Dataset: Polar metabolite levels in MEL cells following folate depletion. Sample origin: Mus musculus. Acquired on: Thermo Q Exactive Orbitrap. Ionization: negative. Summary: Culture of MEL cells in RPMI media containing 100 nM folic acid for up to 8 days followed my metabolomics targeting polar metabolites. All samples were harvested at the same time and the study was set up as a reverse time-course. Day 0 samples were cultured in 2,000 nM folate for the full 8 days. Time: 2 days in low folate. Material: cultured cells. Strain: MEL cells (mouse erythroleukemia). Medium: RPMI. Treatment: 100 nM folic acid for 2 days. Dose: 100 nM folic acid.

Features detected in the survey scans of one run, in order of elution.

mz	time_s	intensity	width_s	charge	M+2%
663.465	99	1.0e5	10	-	-
799.554	99	9.5e4	7	-	-
852.585	99	8.1e4	10	-	-
697.486	99	7.9e4	13	-	-
445.370	99	7.9e4	7	-	-
873.558	99	7.7e4	11	-	-
730.473	99	5.5e4	7	-	-
313.079	101	6.1e5	13	1	12
842.563	101	4.7e5	13	1	-
866.563	101	3.8e5	13	1	-
722.519	101	3.7e5	14	1	-
816.546	101	3.5e5	14	1	-
311.297	101	3.5e5	10	1	-
806.561	101	3.1e5	11	1	-
307.196	101	2.4e5	11	-	-
840.548	101	2.4e5	13	1	-
714.514	101	2.1e5	14	1	-
804.546	101	2.0e5	13	1	-
671.470	101	1.8e5	14	1	-
481.262	101	1.5e5	16	-	-
854.600	101	1.5e5	14	-	-
802.569	101	1.3e5	13	-	-
688.498	101	1.3e5	20	-	-
814.529	101	1.1e5	10	-	-
397.228	101	9.5e4	26	-	-
700.504	101	9.0e4	7	-	-
297.048	101	8.8e4	24	-	-
826.567	101	8.2e4	10	-	-
395.391	101	8.2e4	10	-	-
425.259	101	8.1e4	6	-	-
90.954	101	7.7e4	6	-	-
522.491	101	7.6e4	6	-	-
778.568	102	5.4e5	23	1	21
804.583	102	4.8e5	14	1	-
536.506	102	4.6e5	17	1	-
309.281	102	3.9e5	11	1	-
644.603	102	3.0e5	17	1	-
832.613	102	2.7e5	14	1	-
483.275	102	2.7e5	13	-	-
863.570	102	2.5e5	20	1	-
327.234	102	2.3e5	11	-	-
832.577	102	2.3e5	16	1	-
759.507	102	2.2e5	13	-	-
509.290	102	2.1e5	11	-	-
778.531	102	2.0e5	13	-	-
830.597	102	1.9e5	14	1	-
645.454	102	1.9e5	19	1	-
750.548	102	1.8e5	13	-	-
689.479	102	1.8e5	13	1	-
311.100	102	1.6e5	7	-	-
329.307	102	1.6e5	10	-	-
724.535	102	1.6e5	14	-	-
489.261	102	1.5e5	19	-	-
700.534	102	1.5e5	16	-	-
555.276	102	1.5e5	13	-	-
716.530	102	1.3e5	14	-	-
913.583	102	1.3e5	13	-	-
279.163	102	1.2e5	23	-	-
507.275	102	1.2e5	11	-	-
699.501	102	1.2e5	19	-	-
661.448	102	1.1e5	13	-	-
88.063	102	1.1e5	10	-	-
511.306	102	1.1e5	10	-	-
872.607	102	1.0e5	11	-	-
743.547	102	1.0e5	11	-	-
698.519	102	9.8e4	16	-	-
295.265	102	9.6e4	11	-	-
380.256	102	9.0e4	20	-	-
339.165	102	8.8e4	6	-	-
643.438	102	8.4e4	11	-	-
88.062	102	8.3e4	9	-	-
358.243	102	6.6e4	7	-	-
94.069	102	6.3e4	6	-	-
90.953	102	6.1e4	7	-	-
303.234	104	2.1e5	13	-	-
291.201	104	2.1e5	10	-	-
435.959	104	1.8e5	9	-	-
307.265	104	1.7e5	11	-	-
313.276	104	1.7e5	16	-	-
415.344	104	1.6e5	13	-	-
359.282	104	1.6e5	14	-	-
343.171	104	1.6e5	11	-	-
828.582	104	1.5e5	14	1	-
239.239	104	1.5e5	10	-	-
417.360	104	1.2e5	14	-	-
305.250	104	1.2e5	13	-	-
329.250	104	1.1e5	10	-	-
752.555	104	1.1e5	11	-	-
305.216	104	9.9e4	10	-	-
352.323	104	8.4e4	9	-	-
562.523	104	8.4e4	13	-	-
327.292	104	8.0e4	10	-	-
279.234	105	3.1e5	14	-	-
277.185	105	2.9e5	10	-	-
388.157	105	2.1e5	16	-	-
218.987	105	2.0e5	10	-	-
301.218	105	1.3e5	11	-	-
447.136	105	9.5e4	7	-	-
297.245	107	3.0e5	14	1	-
390.241	107	1.7e5	11	-	-
196.985	107	1.3e5	9	-	-
287.260	107	1.3e5	14	-	-
763.568	107	1.3e5	14	-	-
494.255	107	1.2e5	20	-	-
325.149	107	1.2e5	9	-	-
361.297	107	9.7e4	11	-	-
359.224	107	7.2e4	7	-	-
335.224	107	6.6e4	11	-	-
307.157	107	6.4e4	13	-	-
524.301	108	2.9e5	16	1	-
522.285	108	2.9e5	16	1	-
240.059	108	2.9e5	11	-	-
280.953	108	2.8e5	6	-	-
269.213	108	2.8e5	16	-	-
241.057	108	2.4e5	10	-	-
646.618	108	2.2e5	19	1	-
225.187	108	1.5e5	13	-	-
299.203	108	1.5e5	9	-	-
248.081	108	1.3e5	11	-	-
595.292	108	1.3e5	13	-	-
643.293	108	1.3e5	13	-	-
281.143	108	1.2e5	6	-	-
568.271	108	1.2e5	14	-	-
528.274	108	1.2e5	13	-	-
301.167	108	9.6e4	11	-	-
606.344	108	7.7e4	10	-	-
618.587	108	7.5e4	17	-	-
327.165	108	7.2e4	6	-	-
610.377	108	6.7e4	7	-	-
271.229	109	5.5e5	11	1	-
496.270	109	5.3e5	16	1	-
223.029	109	4.6e5	13	-	-
297.148	109	2.9e5	7	-	-
619.293	109	2.7e5	14	1	-
621.309	109	2.3e5	17	1	-
480.312	109	1.7e5	23	-	-
235.171	109	1.6e5	11	-	-
437.269	109	1.4e5	20	-	-
304.066	109	1.4e5	9	-	-
421.274	109	1.3e5	21	-	-
311.224	109	1.1e5	13	-	-
480.240	109	1.0e5	11	-	-
645.308	109	9.8e4	14	-	-
207.140	109	9.7e4	17	-	-
313.240	109	9.5e4	20	-	-
341.162	109	8.7e4	11	-	-
468.239	109	7.2e4	21	-	-
237.150	109	6.5e4	17	-	-
323.151	109	5.8e4	30	-	-
219.176	111	4.8e5	23	1	-
309.172	111	4.4e5	11	1	-
163.062	111	4.3e5	10	-	-
221.155	111	3.2e5	14	-	-
467.280	111	3.2e5	19	1	-
423.290	111	3.0e5	21	1	-
236.106	111	2.9e5	11	-	-
482.256	111	2.2e5	23	2	-
168.990	111	1.6e5	7	-	-
244.138	111	1.5e5	9	-	-
569.276	111	1.3e5	14	-	-
288.128	111	1.3e5	7	-	-
220.147	111	1.2e5	11	-	-
265.158	111	1.2e5	10	-	-
195.140	111	1.1e5	11	-	-
236.097	111	1.0e5	7	-	-
223.135	111	9.4e4	16	-	-
235.134	111	8.2e4	17	-	-
137.025	111	7.9e4	62	-	-
224.028	111	7.2e4	9	-	-
510.322	111	5.5e4	7	-	-
584.360	112	5.8e5	21	1	-
571.292	112	5.1e5	19	1	-
478.296	112	4.2e5	17	1	-
211.135	112	2.3e5	11	-	-
464.316	112	1.8e5	23	-	-
193.091	112	1.6e5	6	-	-
233.155	112	1.5e5	20	-	-
481.750	112	1.3e5	29	-	-
377.235	112	8.4e4	10	-	-
315.255	112	7.6e4	7	-	-
229.055	112	7.6e4	6	-	-
261.150	112	5.9e4	13	-	-
500.280	112	5.8e4	11	-	-
355.251	112	5.6e4	6	-	-
282.208	114	6.1e5	10	1	-
435.253	114	3.2e5	19	-	-
568.365	114	3.1e5	19	-	-
456.240	114	1.7e5	19	2	-
604.328	114	1.2e5	14	-	-
285.208	114	9.7e4	23	-	-
197.119	114	9.7e4	9	-	-
568.329	114	7.8e4	16	-	-
570.344	114	5.9e4	20	-	-
253.145	115	4.0e5	10	-	-
470.256	115	1.6e5	30	-	-
407.222	115	1.5e5	17	-	-
353.235	115	1.3e5	10	-	-
540.332	115	9.8e4	19	-	-
209.155	115	9.2e4	13	-	-
628.330	115	8.3e4	17	-	-
